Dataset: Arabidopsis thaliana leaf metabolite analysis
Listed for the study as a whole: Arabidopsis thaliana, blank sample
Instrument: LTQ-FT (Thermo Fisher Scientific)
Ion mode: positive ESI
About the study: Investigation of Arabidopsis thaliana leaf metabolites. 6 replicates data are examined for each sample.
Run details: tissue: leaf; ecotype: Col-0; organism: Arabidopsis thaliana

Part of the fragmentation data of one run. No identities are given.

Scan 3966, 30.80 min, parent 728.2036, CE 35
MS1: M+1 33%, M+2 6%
minor [0-5%]: 562.807 542.178 373.097
intermediate [5-20%]: 524.596 677.383 695.757
dominant [20-100%]: 544.415 516.983 678.428 383.196 331.077 516.350 390.974

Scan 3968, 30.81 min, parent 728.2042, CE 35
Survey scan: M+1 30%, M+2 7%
minor [0-5%]: 562.148 543.045 562.840 542.205 275.059 373.065
intermediate [5-20%]: 677.751 524.446 695.821
dominant [20-100%]: 516.760 544.323 678.605 383.081 331.100 390.976

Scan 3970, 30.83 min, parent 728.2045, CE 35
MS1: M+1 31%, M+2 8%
minor [0-5%]: 524.167 373.138
intermediate [5-20%]: 391.131 677.757 695.759 524.832 562.684 542.543
dominant [20-100%]: 516.760 544.338 678.488 383.151 331.260

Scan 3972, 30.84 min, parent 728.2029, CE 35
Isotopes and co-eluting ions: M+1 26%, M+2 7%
minor [0-5%]: 542.150 542.752 676.849 677.482 523.800 275.035
intermediate [5-20%]: 543.431 695.756 524.724 562.468
dominant [20-100%]: 516.945 544.400 678.357 383.177 331.178 516.270 390.985

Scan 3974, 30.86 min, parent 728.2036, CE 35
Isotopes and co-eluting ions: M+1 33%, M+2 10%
minor [0-5%]: 562.557 275.080 542.280
intermediate [5-20%]: 390.907 331.062 677.803 524.482 695.854
dominant [20-100%]: 516.728 544.575 678.522 383.182 543.633

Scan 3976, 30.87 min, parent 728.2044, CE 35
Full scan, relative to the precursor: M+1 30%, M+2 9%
minor [0-5%]: 542.706 562.749
intermediate [5-20%]: 391.043 331.164 677.687 695.780 524.728
dominant [20-100%]: 516.780 544.318 678.457 383.131

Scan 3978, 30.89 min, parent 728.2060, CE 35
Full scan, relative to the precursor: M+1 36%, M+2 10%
minor [0-5%]: 562.394 677.091 542.251 275.228
intermediate [5-20%]: 331.155 391.041 543.361 695.844 677.760 524.641
dominant [20-100%]: 516.767 544.423 678.435 383.179

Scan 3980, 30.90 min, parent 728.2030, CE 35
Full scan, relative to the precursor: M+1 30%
minor [0-5%]: 562.146
intermediate [5-20%]: 391.032 543.626 331.108 695.806 524.587 542.639 677.435
dominant [20-100%]: 516.764 544.517 678.447 383.104

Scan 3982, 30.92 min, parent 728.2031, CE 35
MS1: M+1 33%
minor [0-5%]: 677.297 542.272 695.283 541.156 676.618 275.127 524.045
intermediate [5-20%]: 677.904 516.058 543.201 331.210 695.910 524.733
dominant [20-100%]: 516.907 544.444 678.542 383.105 391.021

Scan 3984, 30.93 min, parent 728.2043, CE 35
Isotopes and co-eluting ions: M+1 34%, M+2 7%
minor [0-5%]: 542.118 562.566
intermediate [5-20%]: 390.958 695.838 331.067 543.211 524.421 677.420
dominant [20-100%]: 516.779 544.495 678.490 383.125

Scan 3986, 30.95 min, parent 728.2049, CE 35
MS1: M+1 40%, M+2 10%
minor [0-5%]: 542.822 562.288
intermediate [5-20%]: 390.999 695.686 677.513 524.459 331.173 516.052
dominant [20-100%]: 516.798 544.323 678.546 383.109

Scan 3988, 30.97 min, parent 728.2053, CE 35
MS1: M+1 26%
minor [0-5%]: 275.138
intermediate [5-20%]: 390.996 695.726 516.161 542.999 524.657 677.570 331.183
dominant [20-100%]: 516.839 544.648 678.408 383.179 543.843

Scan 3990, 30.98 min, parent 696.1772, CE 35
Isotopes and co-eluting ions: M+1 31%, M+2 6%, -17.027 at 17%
minor [0-5%]: 678.377 542.422
intermediate [5-20%]: 390.925 516.128 543.362 384.126 524.699 517.760
dominant [20-100%]: 516.804 544.395 383.083

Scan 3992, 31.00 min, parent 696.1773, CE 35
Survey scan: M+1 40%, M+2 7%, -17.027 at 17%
minor [0-5%]: 517.894 524.623 384.184
intermediate [5-20%]: 390.952 543.331 678.362
dominant [20-100%]: 516.775 383.106 544.448

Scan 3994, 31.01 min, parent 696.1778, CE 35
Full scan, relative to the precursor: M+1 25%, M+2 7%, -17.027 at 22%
minor [0-5%]: 678.578 384.218 542.332 677.798 373.170 545.620
intermediate [5-20%]: 516.233 390.974 543.424 517.818 524.614
dominant [20-100%]: 516.901 383.146 544.481

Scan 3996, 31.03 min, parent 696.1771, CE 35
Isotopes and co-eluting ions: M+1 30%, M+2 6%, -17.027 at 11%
minor [0-5%]: 517.959 384.176 542.489 373.203
intermediate [5-20%]: 390.967 516.183 543.427 524.621 678.484
dominant [20-100%]: 516.853 383.100 544.473

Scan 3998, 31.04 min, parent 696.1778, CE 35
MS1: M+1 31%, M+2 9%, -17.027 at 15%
minor [0-5%]: 517.916 524.729 384.172 373.067
intermediate [5-20%]: 391.031 543.409 678.249
dominant [20-100%]: 516.742 383.088 544.420

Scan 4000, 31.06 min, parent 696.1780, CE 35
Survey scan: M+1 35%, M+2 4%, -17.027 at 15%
minor [0-5%]: 517.914 678.464 542.698 384.260 677.624
intermediate [5-20%]: 390.950 524.544
dominant [20-100%]: 516.759 383.123 544.305

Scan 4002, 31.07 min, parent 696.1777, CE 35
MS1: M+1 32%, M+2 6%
minor [0-5%]: 384.123 678.556 542.901
intermediate [5-20%]: 390.966 524.487 517.873
dominant [20-100%]: 516.739 544.328 383.070

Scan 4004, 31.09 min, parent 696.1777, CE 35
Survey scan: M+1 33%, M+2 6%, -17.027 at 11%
minor [0-5%]: 543.100 678.666 384.165 373.167
intermediate [5-20%]: 391.013 543.907 524.676 517.879
dominant [20-100%]: 516.751 383.073 544.621

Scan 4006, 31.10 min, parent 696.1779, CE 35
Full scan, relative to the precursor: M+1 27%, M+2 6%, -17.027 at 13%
minor [0-5%]: 678.581 384.170 677.625 275.164 373.143
intermediate [5-20%]: 516.214 524.466 517.876 542.815
dominant [20-100%]: 516.869 383.092 544.647 543.944 390.937

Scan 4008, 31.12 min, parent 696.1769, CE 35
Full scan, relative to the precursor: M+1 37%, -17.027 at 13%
minor [0-5%]: 384.123 517.857 542.400 545.630 373.138 523.958
intermediate [5-20%]: 524.685 678.347
dominant [20-100%]: 516.865 544.296 383.106 391.019 516.250

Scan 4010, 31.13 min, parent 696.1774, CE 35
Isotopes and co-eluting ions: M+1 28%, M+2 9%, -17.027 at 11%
minor [0-5%]: 384.033 678.610 372.976 523.978
intermediate [5-20%]: 543.309 524.748 517.901
dominant [20-100%]: 516.754 544.503 383.049 391.074

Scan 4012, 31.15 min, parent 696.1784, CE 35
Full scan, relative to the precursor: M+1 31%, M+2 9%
minor [0-5%]: 678.685 373.185 517.948 275.084 411.204 384.155 545.925 677.939
intermediate [5-20%]: 516.150 524.549 542.973
dominant [20-100%]: 516.836 383.143 544.742 390.998 544.021

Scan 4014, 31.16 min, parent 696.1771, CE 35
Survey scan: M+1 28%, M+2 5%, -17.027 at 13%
minor [0-5%]: 517.937 411.208 384.160 678.339 275.172 392.029 562.557
intermediate [5-20%]: 524.599 543.107 373.152
dominant [20-100%]: 516.808 544.512 383.142 390.995

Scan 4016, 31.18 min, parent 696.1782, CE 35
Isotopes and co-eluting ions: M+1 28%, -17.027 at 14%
minor [0-5%]: 275.116 373.176 517.926 542.362 384.128 391.976
intermediate [5-20%]: 524.528 516.200 411.207 678.409
dominant [20-100%]: 516.825 544.715 383.092 391.037 543.626

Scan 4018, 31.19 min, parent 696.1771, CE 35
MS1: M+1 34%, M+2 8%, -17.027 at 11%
minor [0-5%]: 678.737 392.124 545.880 678.046
intermediate [5-20%]: 543.888 411.078 543.206 517.841 373.163 384.231 275.156
dominant [20-100%]: 516.855 544.699 391.061 383.079 516.240 524.531

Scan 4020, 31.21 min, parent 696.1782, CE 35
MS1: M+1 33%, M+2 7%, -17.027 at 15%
minor [0-5%]: 517.865 546.002 677.849 392.107 384.150
intermediate [5-20%]: 524.672 373.165 411.112 516.073 275.063 543.061 523.998 678.617
dominant [20-100%]: 516.786 544.533 390.975 383.061

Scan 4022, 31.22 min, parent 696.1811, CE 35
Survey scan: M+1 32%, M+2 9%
minor [0-5%]: 384.188 392.065 678.625 545.910
intermediate [5-20%]: 516.254 411.163 373.182 543.641 275.090 542.859
dominant [20-100%]: 517.012 544.638 390.980 383.100 524.574

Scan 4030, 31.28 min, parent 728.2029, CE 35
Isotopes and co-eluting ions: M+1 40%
minor [0-5%]: 543.797 391.042 271.221 299.085 516.726 695.890
intermediate [5-20%]: 678.453 383.080
dominant [20-100%]: 331.138 544.591

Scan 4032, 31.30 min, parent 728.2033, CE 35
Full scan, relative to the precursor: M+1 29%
minor [0-5%]: 543.767 299.154 677.945 271.064 391.096 516.669
intermediate [5-20%]: 678.667 383.106
dominant [20-100%]: 331.140 544.655

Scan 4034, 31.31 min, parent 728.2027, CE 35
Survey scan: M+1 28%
minor [0-5%]: 271.117 332.138 299.092 391.131 695.827 516.865
intermediate [5-20%]: 678.609 383.231
dominant [20-100%]: 331.110 544.560

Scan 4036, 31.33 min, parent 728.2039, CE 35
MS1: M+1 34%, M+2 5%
minor [0-5%]: 383.192 271.213 299.074
intermediate [5-20%]: 544.768 678.496 544.007
dominant [20-100%]: 331.038

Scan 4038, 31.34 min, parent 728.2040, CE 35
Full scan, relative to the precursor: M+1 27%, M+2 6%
minor [0-5%]: 383.186 271.228 299.192 391.105 677.646
intermediate [5-20%]: 544.720 678.584 543.994
dominant [20-100%]: 331.018

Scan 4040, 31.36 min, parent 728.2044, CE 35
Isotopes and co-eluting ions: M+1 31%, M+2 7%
minor [0-5%]: 543.586 383.092 271.079 299.085 332.128 391.081
intermediate [5-20%]: 678.575
dominant [20-100%]: 331.068 544.643

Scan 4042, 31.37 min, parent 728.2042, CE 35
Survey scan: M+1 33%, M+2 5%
minor [0-5%]: 543.841 383.180 677.910 271.233 299.160 390.941
intermediate [5-20%]: 544.674 678.560
dominant [20-100%]: 331.054

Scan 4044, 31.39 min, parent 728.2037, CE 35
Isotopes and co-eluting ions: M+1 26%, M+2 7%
minor [0-5%]: 383.202 332.155 271.258 299.177 391.061
intermediate [5-20%]: 678.492 543.955
dominant [20-100%]: 331.069 544.741

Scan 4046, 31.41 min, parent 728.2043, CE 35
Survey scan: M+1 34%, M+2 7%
minor [0-5%]: 383.129 299.210 271.217 391.050 677.564
intermediate [5-20%]: 544.733 678.488 544.065
dominant [20-100%]: 331.070

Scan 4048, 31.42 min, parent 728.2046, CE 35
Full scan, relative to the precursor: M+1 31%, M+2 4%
minor [0-5%]: 271.235 383.158 299.066 390.987
intermediate [5-20%]: 678.544
dominant [20-100%]: 331.102 544.597

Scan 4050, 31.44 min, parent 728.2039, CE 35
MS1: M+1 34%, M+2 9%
minor [0-5%]: 383.190 543.536 271.227 390.939 299.158 516.867
intermediate [5-20%]: 678.486
dominant [20-100%]: 331.061 544.666

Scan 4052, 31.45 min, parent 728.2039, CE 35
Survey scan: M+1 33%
minor [0-5%]: 383.153 299.101 390.931 516.921 271.117
intermediate [5-20%]: 678.547
dominant [20-100%]: 331.066 544.525

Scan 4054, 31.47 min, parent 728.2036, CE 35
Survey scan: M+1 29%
minor [0-5%]: 383.170 271.254 299.093 695.797 516.582
intermediate [5-20%]: 678.432 543.945
dominant [20-100%]: 331.061 544.680

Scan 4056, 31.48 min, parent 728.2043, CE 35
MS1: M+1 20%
minor [0-5%]: 516.900 271.164 543.507 391.058 299.229
intermediate [5-20%]: 678.513 383.168
dominant [20-100%]: 331.122 544.621

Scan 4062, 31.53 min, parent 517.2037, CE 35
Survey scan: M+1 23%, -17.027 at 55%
minor [0-5%]: 339.151 432.215 308.180 307.078
intermediate [5-20%]: 306.052 450.043 469.150 383.099
dominant [20-100%]: 338.103 499.873 468.060

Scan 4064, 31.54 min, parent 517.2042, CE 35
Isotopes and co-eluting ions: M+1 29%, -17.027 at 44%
minor [0-5%]: 501.000 307.154 432.046
intermediate [5-20%]: 306.077 450.090 469.096 383.118
dominant [20-100%]: 338.051 499.847 468.129

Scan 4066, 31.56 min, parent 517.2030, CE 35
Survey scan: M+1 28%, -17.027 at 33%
minor [0-5%]: 383.053 308.163 432.034
intermediate [5-20%]: 306.097 450.073 469.119 499.363
dominant [20-100%]: 338.031 499.971 468.107

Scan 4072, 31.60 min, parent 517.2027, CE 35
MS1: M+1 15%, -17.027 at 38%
minor [0-5%]: 432.137 501.043 308.219
intermediate [5-20%]: 450.106 306.037 469.043 499.256 383.225
dominant [20-100%]: 338.088 499.946 468.021

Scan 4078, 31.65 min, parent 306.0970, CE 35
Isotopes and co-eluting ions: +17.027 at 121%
intermediate [5-20%]: 287.055
dominant [20-100%]: 130.120

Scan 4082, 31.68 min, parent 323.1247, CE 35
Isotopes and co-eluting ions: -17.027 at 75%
minor [0-5%]: 307.164 291.112 300.993
intermediate [5-20%]: 268.266
dominant [20-100%]: 306.026

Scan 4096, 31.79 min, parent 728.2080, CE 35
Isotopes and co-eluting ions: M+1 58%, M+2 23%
minor [0-5%]: 558.799 542.900 695.997 561.872 692.534 299.163
intermediate [5-20%]: 543.739 390.986 562.721 516.084 677.672 524.634
dominant [20-100%]: 678.563 331.187 544.635 516.891 383.119

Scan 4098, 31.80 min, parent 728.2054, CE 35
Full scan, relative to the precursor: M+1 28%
minor [0-5%]: 696.069 695.442 271.186 692.559 541.866
intermediate [5-20%]: 677.986 391.054 543.569 562.742 516.240 524.545
dominant [20-100%]: 678.631 331.109 544.639 516.917 383.248

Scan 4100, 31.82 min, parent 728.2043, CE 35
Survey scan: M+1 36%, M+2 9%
minor [0-5%]: 558.659 275.233
intermediate [5-20%]: 391.031 543.460 562.791 524.487 695.773 562.004
dominant [20-100%]: 678.621 331.159 516.811 544.560 383.189 677.965

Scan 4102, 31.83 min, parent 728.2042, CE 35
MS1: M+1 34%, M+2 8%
minor [0-5%]: 543.270 558.541 542.503
intermediate [5-20%]: 391.137 562.792 516.171 695.828 524.507 562.123
dominant [20-100%]: 678.596 544.472 331.252 516.913 677.915 383.075

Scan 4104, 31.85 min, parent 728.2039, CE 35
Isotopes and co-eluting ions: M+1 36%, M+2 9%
minor [0-5%]: 677.277 271.021 542.727
intermediate [5-20%]: 383.170 516.299 391.060 562.261 695.739 543.449 524.495 562.881
dominant [20-100%]: 678.531 544.549 331.133 516.987

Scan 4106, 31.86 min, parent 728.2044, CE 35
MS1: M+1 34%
minor [0-5%]: 562.064
intermediate [5-20%]: 391.116 543.424 562.786 524.588 695.767
dominant [20-100%]: 678.670 331.081 516.762 544.589 677.976 383.096

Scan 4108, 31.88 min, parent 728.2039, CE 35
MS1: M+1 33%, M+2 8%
minor [0-5%]: 562.090 542.407
intermediate [5-20%]: 516.369 390.942 562.821 543.507 695.835 524.635
dominant [20-100%]: 678.638 331.232 516.975 544.748 678.010 383.088 544.117

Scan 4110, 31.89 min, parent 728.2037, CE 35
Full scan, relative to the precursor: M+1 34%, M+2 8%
minor [0-5%]: 677.140
intermediate [5-20%]: 383.145 390.993 562.803 516.280 543.565 524.523 562.059 695.751
dominant [20-100%]: 678.505 331.096 544.511 516.931

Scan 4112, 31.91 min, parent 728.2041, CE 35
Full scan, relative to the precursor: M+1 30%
intermediate [5-20%]: 562.661 391.090 543.308 524.498 695.763 516.207
dominant [20-100%]: 678.604 331.150 544.499 516.855 383.159 677.921

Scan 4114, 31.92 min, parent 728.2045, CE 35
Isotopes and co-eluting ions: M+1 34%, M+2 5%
minor [0-5%]: 542.957
intermediate [5-20%]: 677.853 390.965 562.726 543.671 524.586 516.192 695.930
dominant [20-100%]: 678.590 331.178 544.494 516.829 383.060

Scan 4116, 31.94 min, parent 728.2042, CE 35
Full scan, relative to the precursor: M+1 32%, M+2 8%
minor [0-5%]: 542.530
intermediate [5-20%]: 562.520 390.904 543.496 524.620 695.801
dominant [20-100%]: 678.643 331.086 516.730 544.536 678.035 383.214
